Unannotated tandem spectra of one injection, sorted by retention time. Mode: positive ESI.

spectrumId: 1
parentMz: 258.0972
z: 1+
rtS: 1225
mz_values: [240.232, 241.217, 198.015, 198.963, 186.200, 216.223, 168.209, 214.107, 109.046, 90.120, 193.968, 196.995, 212.186, 210.133, 215.017, 219.946, 200.089, 111.101, 158.135, 190.979, 169.118, 184.839, 115.147]
intensity_values: [100, 62, 31, 16, 12, 12, 7, 6, 6, 5, 5, 5, 4, 4, 4, 3, 3, 3, 3, 3, 3, 3, 2]

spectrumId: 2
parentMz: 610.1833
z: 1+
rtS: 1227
mz_values: [355.070, 221.085, 281.051, 400.985, 266.999, 285.010, 149.045, 415.037, 299.062, 147.066, 239.095, 326.966, 418.996, 344.977, 489.056]
intensity_values: [100, 35, 25, 16, 16, 16, 12, 10, 9, 7, 6, 4, 3, 2, 2]

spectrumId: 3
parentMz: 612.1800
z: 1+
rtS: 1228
mz_values: [357.068, 355.070, 221.084, 356.071, 402.983, 281.051, 223.081, 283.048, 149.045, 285.010, 266.999, 417.035, 268.996, 287.007, 147.066, 222.085, 299.062, 282.051, 301.059, 239.095, 400.986, 267.999, 286.010, 401.984, 151.042, 415.037, 328.963, 420.992, 491.054, 300.062, 416.038, 241.091, 150.044, 326.965, 346.974, 240.096]
intensity_values: [100, 59, 40, 38, 23, 20, 17, 17, 16, 15, 14, 13, 13, 12, 11, 10, 9, 8, 8, 7, 6, 6, 5, 5, 4, 4, 4, 3, 3, 3, 3, 3, 3, 2, 2, 2]

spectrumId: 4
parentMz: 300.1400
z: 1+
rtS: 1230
mz_values: [283.282, 282.293, 224.182, 214.750, 116.090, 269.269, 240.054, 258.247, 152.093, 264.238, 170.185, 229.057, 167.980, 243.110, 242.125, 143.975, 272.940, 114.048, 95.013, 277.099]
intensity_values: [100, 24, 12, 11, 10, 8, 7, 7, 7, 6, 6, 6, 4, 4, 4, 4, 3, 3, 3, 2]

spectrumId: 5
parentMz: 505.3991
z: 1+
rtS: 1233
mz_values: [496.703, 487.489, 488.355, 469.210, 447.417, 470.156, 497.379, 446.347, 421.097, 388.118, 349.180, 445.382, 420.278, 463.039, 372.293, 483.426, 378.180, 329.385, 419.233, 389.044, 486.319, 385.206, 368.403, 241.915, 339.078, 466.672, 312.265, 395.248, 253.021, 172.947, 348.246, 418.039, 437.112, 371.258, 255.219, 443.423]
intensity_values: [100, 41, 41, 23, 22, 22, 17, 15, 10, 10, 9, 8, 8, 7, 7, 7, 7, 7, 7, 7, 7, 6, 6, 5, 5, 5, 5, 5, 5, 5, 5, 5, 5, 5, 5, 4]

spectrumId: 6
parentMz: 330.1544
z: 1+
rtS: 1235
mz_values: [186.084, 270.271, 268.270, 312.308, 258.160, 269.329, 145.088, 311.301, 313.221, 207.208, 272.112, 271.104, 215.156, 295.288, 272.748, 245.022, 237.210, 137.154, 255.195, 294.125, 170.956, 253.027, 130.026, 190.005, 128.971, 83.024, 169.091, 229.044, 234.252, 206.173, 252.042, 148.109, 142.091, 218.140, 111.135, 262.192]
intensity_values: [100, 62, 60, 52, 32, 29, 29, 29, 20, 20, 12, 12, 9, 9, 7, 6, 5, 5, 5, 5, 5, 4, 4, 4, 4, 3, 3, 3, 3, 3, 3, 2, 2, 2, 2, 2]

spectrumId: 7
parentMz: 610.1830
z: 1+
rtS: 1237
mz_values: [355.070, 221.084, 281.051, 266.999, 400.984, 285.009, 149.045, 415.037, 299.062, 147.065, 239.095, 326.965, 344.977, 418.995, 489.054]
intensity_values: [100, 36, 25, 18, 17, 17, 12, 12, 10, 7, 6, 4, 3, 2, 2]

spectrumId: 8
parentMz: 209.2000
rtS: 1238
mz_values: [191.071, 149.028, 167.061, 182.199, 139.118, 153.189, 190.001, 151.139, 166.171, 152.080, 192.220]
intensity_values: [100, 95, 57, 32, 29, 5, 3, 3, 3, 2, 2]

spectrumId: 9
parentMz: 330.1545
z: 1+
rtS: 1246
mz_values: [186.034, 268.307, 270.198, 312.208, 207.195, 313.240, 145.162, 258.127, 272.212, 270.841, 295.342, 237.262, 293.985, 255.243, 172.151, 219.271, 223.146, 130.069, 283.258, 272.967, 256.234, 284.122, 296.349, 317.911, 288.872, 171.103, 186.967, 253.137, 261.991, 149.973, 177.121, 216.017, 136.988, 267.174, 139.124, 217.168]
intensity_values: [100, 87, 68, 60, 50, 40, 34, 20, 13, 13, 13, 12, 10, 9, 9, 8, 8, 8, 8, 7, 7, 6, 6, 6, 5, 4, 4, 4, 4, 4, 4, 3, 3, 3, 3, 3]

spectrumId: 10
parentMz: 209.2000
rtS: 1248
mz_values: [149.034, 191.033, 167.001, 182.167, 139.095, 153.093, 152.061]
intensity_values: [100, 90, 57, 38, 16, 7, 2]

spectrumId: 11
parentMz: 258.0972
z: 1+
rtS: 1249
mz_values: [240.042, 241.172, 200.083, 201.233, 216.112, 197.923, 213.202, 183.105, 229.117, 230.258, 109.138, 198.975, 216.913, 123.000, 217.904, 97.021, 159.185, 57.060, 214.800, 162.100, 219.958, 195.136, 239.097, 186.115, 81.077, 221.162, 110.105, 104.084, 191.062, 190.156, 193.104, 221.997, 212.099, 147.127, 155.026, 151.131]
intensity_values: [100, 57, 51, 28, 27, 26, 23, 22, 20, 17, 15, 14, 13, 12, 12, 10, 9, 9, 8, 8, 8, 7, 6, 6, 5, 5, 5, 4, 4, 4, 4, 4, 3, 3, 3, 3]

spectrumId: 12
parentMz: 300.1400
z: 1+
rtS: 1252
mz_values: [283.155, 282.244, 240.181, 179.160, 281.343, 258.123, 241.002, 182.148, 168.076, 214.997, 245.086, 170.145, 237.185, 159.082, 241.994, 256.254]
intensity_values: [100, 77, 58, 25, 23, 22, 14, 13, 10, 10, 7, 7, 6, 6, 5, 4]

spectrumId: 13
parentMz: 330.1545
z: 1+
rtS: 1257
mz_values: [186.101, 270.270, 312.181, 207.165, 311.255, 313.103, 272.009, 269.326, 145.078, 258.189, 213.233, 295.218, 255.284, 271.053, 273.210, 227.051, 245.147, 285.055, 238.219, 171.092, 237.217, 293.857, 129.042, 236.207, 187.145, 81.102, 169.007, 139.183, 254.024, 130.169, 142.971, 190.064, 229.143, 233.202, 231.221, 173.173]
intensity_values: [100, 79, 74, 45, 42, 31, 30, 29, 25, 16, 14, 12, 12, 10, 9, 9, 9, 8, 7, 6, 6, 5, 5, 5, 5, 5, 4, 4, 4, 4, 4, 4, 3, 3, 3, 3]

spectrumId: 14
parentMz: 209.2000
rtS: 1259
mz_values: [148.996, 191.051, 166.930, 182.215, 139.066, 100.120, 153.171, 152.174, 83.052]
intensity_values: [100, 85, 60, 30, 21, 9, 5, 4, 3]

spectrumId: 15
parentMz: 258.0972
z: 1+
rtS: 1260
mz_values: [241.201, 240.073, 216.136, 199.979, 199.020, 198.122, 234.953, 123.162, 153.118, 183.174, 202.235, 201.177, 96.131, 213.224, 217.837, 220.222, 186.060, 71.901, 239.225, 211.111, 58.002, 208.197, 93.111, 70.963, 229.082, 128.169, 136.068, 197.170, 160.117, 158.191, 214.101, 117.058, 141.166, 238.122, 190.056, 141.850]
intensity_values: [100, 69, 31, 30, 17, 14, 12, 12, 11, 11, 11, 10, 9, 9, 9, 9, 8, 8, 8, 8, 8, 8, 6, 5, 5, 5, 4, 4, 4, 3, 3, 3, 3, 3, 2, 2]

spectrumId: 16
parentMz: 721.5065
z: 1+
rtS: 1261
mz_values: [551.328, 133.086, 667.479, 291.232, 247.207, 694.326, 358.310, 464.309, 557.390, 144.857, 357.145, 142.010, 270.984, 136.995, 709.322, 425.145, 451.388, 176.052, 657.191, 210.841, 451.407, 132.954]
intensity_values: [100, 88, 63, 50, 49, 48, 48, 43, 42, 41, 41, 39, 37, 37, 36, 35, 35, 35, 34, 34, 33, 31]

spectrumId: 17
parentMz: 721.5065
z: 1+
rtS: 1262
mz_values: [703.861, 685.657, 636.480, 663.160, 684.993, 661.309, 574.523, 603.197, 464.317, 702.757, 704.581, 664.153, 600.874, 463.384, 605.218, 536.063, 495.434, 683.842, 712.710, 604.108, 354.290, 659.287, 682.885, 606.256, 654.027, 575.523, 478.972, 283.213, 651.287, 689.296, 691.191, 706.105, 442.040, 491.372, 501.469, 380.437]
intensity_values: [100, 95, 83, 83, 78, 78, 72, 43, 39, 38, 37, 33, 31, 30, 27, 24, 22, 22, 19, 19, 18, 18, 18, 18, 17, 17, 15, 15, 15, 14, 14, 14, 13, 12, 12, 12]

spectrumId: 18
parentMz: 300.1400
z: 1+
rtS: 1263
mz_values: [240.147, 283.181, 282.283, 245.144, 251.762, 226.226, 198.959, 215.186, 255.044, 259.050, 272.132, 144.087, 57.009, 176.164, 221.995, 242.143, 168.114, 239.193, 197.044]
intensity_values: [100, 88, 46, 40, 39, 26, 21, 19, 19, 19, 13, 13, 11, 10, 7, 6, 6, 5, 5]

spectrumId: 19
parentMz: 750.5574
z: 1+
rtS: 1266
mz_values: [663.529, 692.627, 732.598, 733.494, 664.656, 714.487, 691.839, 731.646, 690.689, 715.543, 689.926, 666.196, 634.325, 721.286, 686.931, 682.438, 741.656, 632.269, 635.052, 693.482, 687.803, 633.381, 705.567, 629.896, 688.539, 719.334, 620.846, 673.935, 716.971, 228.016, 610.495, 658.381, 618.459, 649.138, 711.705, 672.613]
intensity_values: [100, 88, 79, 58, 46, 41, 38, 36, 29, 26, 25, 25, 24, 22, 22, 22, 21, 20, 18, 18, 15, 14, 13, 13, 11, 10, 9, 9, 8, 8, 8, 8, 8, 8, 8, 8]

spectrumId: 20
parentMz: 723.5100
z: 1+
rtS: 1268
mz_values: [133.086, 460.922, 242.010, 258.828, 228.219, 461.731, 370.324, 712.215, 266.793, 249.179, 384.867, 98.999]
intensity_values: [100, 56, 47, 46, 45, 45, 44, 44, 43, 43, 42, 41]

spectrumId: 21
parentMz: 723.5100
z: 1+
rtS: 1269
mz_values: [705.394, 706.487, 664.479, 663.464, 665.357, 638.097, 687.417, 662.707, 685.646, 608.469, 661.552, 714.924, 607.660, 684.958, 443.270, 605.162, 639.013, 666.121, 309.266, 470.426, 713.813, 623.230, 496.123, 177.109, 336.129, 411.193, 686.731, 617.336, 603.208]
intensity_values: [100, 78, 62, 39, 9, 7, 7, 6, 5, 5, 5, 4, 4, 4, 3, 3, 3, 3, 3, 3, 3, 3, 3, 2, 2, 2, 2, 2, 2]

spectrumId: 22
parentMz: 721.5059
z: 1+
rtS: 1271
mz_values: [663.461, 469.524, 703.263, 461.357, 703.907, 636.022, 693.610, 636.644, 577.211, 341.376, 661.485, 607.612, 685.716, 625.829, 350.328, 686.555, 602.875, 503.338, 685.082, 405.712, 372.982, 643.426, 589.915, 569.674, 640.091, 633.168, 620.276, 605.691, 687.630, 632.277, 690.027, 704.685, 473.133, 284.326, 465.254, 227.032]
intensity_values: [100, 57, 44, 39, 38, 33, 32, 32, 31, 31, 30, 30, 30, 30, 27, 27, 26, 26, 26, 26, 25, 24, 23, 23, 22, 21, 21, 21, 20, 18, 16, 15, 15, 14, 13, 13]

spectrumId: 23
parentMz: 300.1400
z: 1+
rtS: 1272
mz_values: [283.148, 282.146, 240.299, 169.138, 259.143, 258.000, 242.954, 242.081, 240.936, 232.008, 283.918, 272.043, 162.020, 212.190, 159.090, 188.166]
intensity_values: [100, 32, 26, 10, 9, 8, 7, 6, 6, 4, 4, 4, 4, 4, 3, 2]

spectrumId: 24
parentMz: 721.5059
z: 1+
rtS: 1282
mz_values: [685.428, 663.290, 704.321, 703.421, 636.224, 661.196, 683.233, 662.117, 676.674, 603.644, 575.465, 422.997, 664.263, 465.216, 283.083, 605.029, 675.352, 636.870, 275.194, 574.546, 413.306, 710.209, 469.313, 687.257, 588.776, 691.191, 686.607, 667.646, 493.233, 546.569, 679.196, 478.523, 658.417, 450.334, 653.435, 487.904]
intensity_values: [100, 53, 53, 47, 47, 27, 25, 18, 17, 17, 16, 14, 14, 13, 13, 11, 10, 10, 10, 10, 9, 9, 9, 8, 8, 8, 7, 7, 6, 6, 5, 5, 5, 5, 5, 5]

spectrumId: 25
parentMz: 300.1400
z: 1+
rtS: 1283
mz_values: [282.238, 283.237, 245.215, 240.044, 242.124, 167.172, 169.107, 230.881, 198.926, 264.914, 252.940, 176.218, 131.007]
intensity_values: [100, 44, 8, 7, 7, 6, 4, 4, 4, 3, 3, 2, 2]

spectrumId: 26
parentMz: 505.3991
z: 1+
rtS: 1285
mz_values: [487.474, 497.050, 447.223, 445.408, 469.053, 488.491, 253.125, 421.054, 386.984, 449.277, 390.178, 385.300, 332.262, 422.187, 448.034, 389.079, 446.197, 431.126, 474.933, 444.663, 417.402, 420.032, 489.196, 319.243, 186.072, 462.956, 474.064, 371.298, 373.355, 415.461, 478.386, 469.918, 459.364, 144.184, 388.107, 362.008]
intensity_values: [100, 100, 29, 26, 23, 21, 14, 12, 12, 12, 11, 11, 10, 9, 9, 8, 8, 8, 7, 6, 6, 6, 6, 6, 6, 6, 5, 5, 5, 5, 5, 5, 4, 4, 4, 4]

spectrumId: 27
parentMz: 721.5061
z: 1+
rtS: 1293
mz_values: [685.533, 704.553, 663.412, 661.302, 636.500, 703.548, 702.800, 465.256, 662.022, 605.262, 574.500, 693.754, 603.811, 601.195, 469.407, 559.487, 634.555, 686.613, 677.386, 647.535, 468.003, 637.193, 653.525, 665.350, 591.459, 635.871, 461.405, 593.011, 664.189, 691.617, 563.459, 674.577, 683.610, 463.966, 621.592, 673.507]
intensity_values: [100, 74, 53, 48, 38, 32, 31, 18, 17, 15, 13, 13, 12, 12, 11, 11, 11, 10, 8, 8, 8, 8, 8, 7, 7, 7, 7, 7, 7, 7, 7, 7, 7, 7, 6, 6]

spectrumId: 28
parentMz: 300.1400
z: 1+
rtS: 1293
mz_values: [283.134, 282.220, 240.147, 245.259, 258.053, 144.113, 168.101, 241.115, 182.007, 212.152, 100.026, 185.932, 126.168, 264.938, 258.923, 272.256]
intensity_values: [100, 92, 51, 17, 15, 14, 12, 11, 11, 10, 9, 8, 7, 6, 5, 5]

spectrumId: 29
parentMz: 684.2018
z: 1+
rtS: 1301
mz_values: [341.018, 355.070, 359.029, 221.084, 429.089, 149.045, 281.051, 225.043, 400.985, 207.033, 147.066, 285.010, 266.999, 239.095, 299.062, 475.003, 223.064, 415.037, 324.986, 295.103, 418.996]
intensity_values: [100, 56, 41, 39, 33, 20, 18, 16, 15, 13, 12, 11, 11, 7, 7, 6, 5, 3, 3, 2, 2]

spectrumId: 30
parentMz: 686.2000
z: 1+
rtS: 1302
mz_values: [343.016, 341.018, 221.084, 357.068, 342.018, 355.070, 361.026, 431.087, 359.029, 149.045, 356.070, 225.043, 360.029, 281.051, 402.982, 223.080, 429.088, 147.066, 207.032, 430.090, 222.085, 266.999, 283.049, 285.010, 400.985, 239.095, 282.052, 477.001, 287.007, 299.062, 227.039, 268.996, 401.985, 226.043, 668.442, 286.010]
intensity_values: [100, 93, 59, 55, 52, 47, 40, 40, 40, 36, 27, 27, 24, 24, 20, 20, 20, 19, 15, 15, 15, 15, 13, 13, 11, 9, 9, 9, 8, 8, 7, 7, 7, 6, 6, 5]

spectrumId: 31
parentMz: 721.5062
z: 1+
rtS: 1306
mz_values: [685.498, 703.595, 663.338, 661.488, 636.572, 704.445, 702.909, 469.390, 686.384, 605.205, 595.435, 606.148, 479.277, 683.437, 664.253, 451.319, 653.306, 691.551, 665.396, 442.772, 632.466, 579.025, 563.332, 635.785, 463.487, 441.437, 493.375, 712.533, 674.515, 694.489, 603.202, 593.354, 517.347, 659.127, 387.010, 648.898]
intensity_values: [100, 77, 49, 44, 33, 32, 23, 18, 17, 14, 13, 11, 10, 10, 9, 8, 7, 7, 7, 7, 7, 6, 6, 6, 6, 6, 6, 5, 5, 5, 5, 5, 5, 5, 5, 5]

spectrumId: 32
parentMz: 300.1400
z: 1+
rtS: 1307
mz_values: [283.289, 282.174, 193.114, 168.094, 281.237, 259.163, 195.037, 199.966, 240.220, 199.228, 218.000, 237.056, 272.267, 245.060, 98.133, 265.217, 225.826]
intensity_values: [100, 65, 22, 20, 19, 14, 13, 12, 11, 11, 9, 6, 6, 6, 5, 4, 4]

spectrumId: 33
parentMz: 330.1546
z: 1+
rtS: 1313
mz_values: [270.297, 186.056, 312.255, 268.287, 311.246, 207.118, 145.044, 313.141, 257.980, 271.024, 215.153, 262.192, 256.226, 271.743, 203.119, 272.702, 295.116, 237.210, 183.084, 321.301, 190.178, 161.099, 73.091, 288.243, 131.161, 286.055, 172.023, 135.048, 255.276, 220.219, 234.241, 249.083, 213.229, 171.022, 245.109, 138.023]
intensity_values: [100, 90, 78, 60, 57, 47, 46, 45, 24, 21, 16, 15, 14, 13, 12, 12, 11, 10, 10, 9, 9, 9, 9, 8, 7, 7, 7, 6, 6, 6, 6, 5, 5, 5, 5, 5]

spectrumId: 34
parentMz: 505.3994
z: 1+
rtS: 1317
mz_values: [497.190, 487.652, 445.373, 463.302, 488.560, 496.373, 386.925, 447.091, 470.263, 448.038, 469.392, 252.980, 420.958, 423.422, 392.708, 446.182, 468.069, 362.723, 221.256, 483.575, 175.141, 429.328, 377.318, 388.153, 416.696, 295.318, 370.869, 489.733, 269.069, 282.764, 461.876, 375.775, 383.194, 405.382, 212.954, 467.421]
intensity_values: [100, 98, 86, 58, 53, 51, 36, 34, 33, 27, 24, 23, 23, 20, 20, 19, 19, 16, 16, 15, 14, 14, 13, 13, 12, 12, 12, 11, 11, 11, 11, 10, 10, 10, 10, 10]

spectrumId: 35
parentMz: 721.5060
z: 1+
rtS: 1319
mz_values: [685.519, 703.102, 636.387, 663.309, 704.458, 661.445, 703.777, 712.972, 595.479, 605.205, 625.544, 664.019, 465.077, 712.238, 615.717, 659.607, 469.296, 387.128, 603.782, 675.596, 606.044, 593.331, 585.042, 521.501, 479.448, 676.529, 713.721, 683.356, 574.645, 551.569, 613.512, 443.149, 589.339, 674.510, 601.282, 283.305]
intensity_values: [100, 75, 64, 59, 43, 42, 40, 19, 14, 13, 12, 12, 11, 11, 11, 10, 10, 9, 9, 9, 9, 8, 8, 8, 7, 7, 7, 7, 7, 6, 6, 6, 6, 6, 6, 6]

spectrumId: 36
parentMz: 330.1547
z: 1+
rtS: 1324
mz_values: [270.276, 186.036, 312.327, 207.089, 311.254, 144.903, 269.260, 313.176, 272.132, 256.205, 258.088, 213.166, 255.242, 238.264, 294.200, 248.207, 130.105, 216.236, 237.193, 271.252, 272.895, 175.101, 176.012, 171.083, 225.152, 295.086, 120.983, 135.086, 286.183, 254.145, 143.130, 185.086, 252.164, 288.020, 213.973, 229.023]
intensity_values: [100, 74, 70, 58, 47, 46, 43, 36, 31, 26, 25, 23, 22, 17, 11, 10, 10, 9, 9, 9, 9, 9, 7, 7, 7, 7, 7, 6, 6, 6, 6, 6, 5, 5, 5, 5]

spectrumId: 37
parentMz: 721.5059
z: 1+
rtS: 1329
mz_values: [667.484, 300.367, 139.021, 140.076, 122.030, 691.392, 211.026, 489.331, 289.818]
intensity_values: [100, 17, 17, 17, 17, 16, 16, 15, 15]

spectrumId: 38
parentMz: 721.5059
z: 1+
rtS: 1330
mz_values: [685.486, 703.550, 704.469, 663.182, 661.468, 465.320, 636.473, 694.422, 637.161, 712.353, 702.636, 464.555, 575.404, 551.645, 245.246, 283.334, 483.485, 686.106, 606.323, 713.353, 664.012, 493.329, 387.081, 343.065, 665.485, 603.278, 479.389, 683.465, 537.402, 652.200, 469.401, 605.005, 437.281, 691.549, 667.483, 357.039]
intensity_values: [100, 73, 51, 50, 34, 28, 20, 13, 13, 13, 12, 11, 11, 11, 10, 10, 9, 9, 9, 9, 9, 9, 9, 8, 8, 8, 8, 8, 8, 8, 8, 7, 7, 7, 7, 7]

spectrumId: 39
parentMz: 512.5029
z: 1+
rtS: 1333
mz_values: [256.271, 283.260, 495.363, 311.270, 228.261, 274.297]
intensity_values: [100, 94, 10, 9, 7, 2]

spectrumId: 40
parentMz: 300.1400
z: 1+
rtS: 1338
mz_values: [283.321, 282.168, 240.071, 259.123, 254.075, 241.102, 258.198, 124.940, 199.066, 244.142, 257.214, 245.166, 141.148, 212.101, 272.186, 265.283, 225.067, 229.170]
intensity_values: [100, 99, 47, 24, 23, 22, 20, 18, 17, 16, 13, 12, 9, 9, 9, 6, 4, 4]

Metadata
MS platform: LTQ Velos ETD
This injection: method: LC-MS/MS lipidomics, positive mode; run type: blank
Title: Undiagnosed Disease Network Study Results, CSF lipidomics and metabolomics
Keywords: metabolomics, lipidomics, rare disease, cerebrospinal fluid, undiagnosed diseases
Accession: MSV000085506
